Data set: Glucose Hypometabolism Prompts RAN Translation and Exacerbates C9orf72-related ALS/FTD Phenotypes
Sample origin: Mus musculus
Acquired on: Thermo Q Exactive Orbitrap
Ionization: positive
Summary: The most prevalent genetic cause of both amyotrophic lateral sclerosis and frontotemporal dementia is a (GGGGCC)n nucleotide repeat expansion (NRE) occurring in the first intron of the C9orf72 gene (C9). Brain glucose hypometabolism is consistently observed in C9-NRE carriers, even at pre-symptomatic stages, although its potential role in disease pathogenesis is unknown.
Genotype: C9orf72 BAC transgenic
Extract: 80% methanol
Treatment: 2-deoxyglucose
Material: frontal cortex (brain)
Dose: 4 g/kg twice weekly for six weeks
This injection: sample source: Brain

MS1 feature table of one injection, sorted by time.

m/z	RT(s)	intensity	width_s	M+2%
186.185	971	6.0e4	352	-
220.925	972	4.8e4	113	-
257.099	972	4.0e4	40	-
322.909	974	3.4e4	112	-
101.082	975	5.2e4	37	-
208.129	979	7.5e4	12	-
329.004	980	7.6e4	359	-
212.149	980	5.9e4	77	-
173.078	980	3.7e4	60	-
188.175	982	1.1e5	125	-
174.112	982	3.3e4	322	-
162.098	986	4.1e4	35	-
164.930	992	1.0e5	95	-
173.114	992	7.2e4	35	-
142.948	994	1.3e5	115	-
135.101	1003	3.0e4	281	-
128.953	1007	4.1e5	94	-
155.054	1007	2.3e5	91	-
393.297	1007	7.3e4	89	-
250.050	1007	5.9e4	66	-
163.125	1010	4.5e4	132	-
186.995	1017	4.1e4	91	-
90.091	1019	1.5e5	371	-
117.066	1019	4.3e4	362	-
119.060	1027	3.7e4	327	-
100.075	1029	2.0e5	375	-
109.076	1029	6.6e4	333	-
163.127	1030	4.2e4	59	-
158.165	1032	6.6e4	166	-
146.019	1032	3.8e4	93	-
204.044	1033	9.1e4	116	-
96.044	1034	1.4e5	334	-
264.011	1034	6.6e4	140	-
275.977	1034	6.4e4	135	-
261.120	1037	6.2e4	86	-
146.165	1037	6.1e4	83	-
227.086	1038	7.0e4	65	-
245.071	1038	3.9e4	89	-
124.075	1040	6.5e4	369	-
139.086	1040	6.3e4	343	-
